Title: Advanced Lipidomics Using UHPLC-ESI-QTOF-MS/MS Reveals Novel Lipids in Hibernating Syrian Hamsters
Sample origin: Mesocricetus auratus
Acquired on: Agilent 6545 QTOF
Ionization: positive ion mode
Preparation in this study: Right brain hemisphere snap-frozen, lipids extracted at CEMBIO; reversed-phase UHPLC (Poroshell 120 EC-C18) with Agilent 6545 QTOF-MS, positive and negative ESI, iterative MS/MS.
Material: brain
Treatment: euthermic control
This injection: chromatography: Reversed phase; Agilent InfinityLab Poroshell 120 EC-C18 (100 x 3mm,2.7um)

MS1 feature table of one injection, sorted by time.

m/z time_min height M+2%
157.108 0.32 5.2e2 -
443.305 0.68 2.0e3 -
429.289 0.68 1.6e3 -
395.304 0.68 1.4e3 -
220.020 0.70 2.3e3 -
263.087 0.70 2.2e3 -
158.045 0.70 1.7e3 -
409.320 0.70 1.3e3 -
457.320 0.70 1.2e3 -
423.337 0.70 1.0e3 -
276.143 0.72 3.3e3 -
319.113 0.72 3.1e3 -
343.054 0.72 2.3e3 -
198.089 0.73 4.2e3 -
103.039 0.73 3.9e3 -
231.170 0.73 3.7e3 -
204.123 0.73 3.5e3 -
144.065 0.73 3.2e3 -
253.127 0.73 1.8e3 -
139.051 0.73 1.6e3 -
402.233 0.73 1.5e3 -
190.107 0.73 1.4e3 -
446.259 0.73 1.3e3 -
282.119 0.73 1.2e3 -
116.035 0.73 8.7e2 -
490.285 0.73 7.7e2 -
178.009 0.75 3.3e3 -
696.437 0.75 3.1e3 -
120.102 0.75 2.5e3 -
140.069 0.75 2.1e3 -
214.006 0.75 2.0e3 -
128.018 0.75 2.0e3 -
108.012 0.75 1.7e3 -
475.325 0.75 1.4e3 -
184.096 0.75 1.1e3 -
322.054 0.75 9.4e2 -
327.202 0.77 4.8e3 -
200.068 0.77 4.7e3 -
112.896 0.77 4.6e3 -
191.040 0.77 4.4e3 -
284.972 0.77 3.8e3 -
542.265 0.77 3.6e3 -
159.028 0.77 3.4e3 -
104.993 0.77 3.2e3 -
371.228 0.77 2.9e3 -
114.893 0.77 2.8e3 -
169.059 0.77 2.5e3 -
172.032 0.77 2.2e3 -
215.964 0.77 2.1e3 -
199.990 0.77 2.1e3 -
193.983 0.77 2.0e3 -
499.237 0.77 2.0e3 -
245.954 0.77 1.8e3 -
229.980 0.77 1.7e3 -
491.300 0.77 1.7e3 -
296.067 0.77 1.4e3 -
213.160 0.77 1.2e3 -
112.052 0.77 1.2e3 -
101.071 0.77 9.8e2 -
144.048 0.77 8.7e2 -
503.334 0.77 8.4e2 -
463.268 0.77 8.2e2 -
459.307 0.77 8.0e2 -
163.151 0.77 7.9e2 -
489.318 0.77 7.6e2 -
445.293 0.77 6.7e2 -
517.347 0.77 5.7e2 -
223.972 0.77 5.7e2 -
300.202 0.78 5.1e3 -
212.958 0.78 5.0e3 -
233.079 0.78 3.8e3 -
222.988 0.78 3.6e3 -
231.938 0.78 2.6e3 -
108.946 0.78 2.3e3 -
232.191 0.78 2.0e3 -
261.131 0.78 2.0e3 -
260.931 0.78 1.6e3 -
217.105 0.78 1.6e3 -
110.035 0.78 1.3e3 -
166.054 0.78 1.1e3 -
247.912 0.78 1.0e3 -
209.957 0.78 9.3e2 -
378.215 0.78 9.0e2 -
485.287 0.78 7.6e2 -
547.361 0.78 7.5e2 -
101.060 0.78 6.3e2 -
256.176 0.78 6.3e2 -
577.371 0.78 5.8e2 -
121.003 0.78 5.2e2 -
533.343 0.78 5.2e2 -
195.122 0.80 4.1e3 -
202.180 0.80 3.3e3 -
188.070 0.80 2.8e3 -
226.180 0.80 1.5e3 -
476.985 0.80 1.2e3 -
182.081 0.80 1.2e3 -
177.000 0.80 1.0e3 -
441.189 0.80 9.3e2 -
273.926 0.80 6.3e2 -
166.086 0.82 4.6e3 -
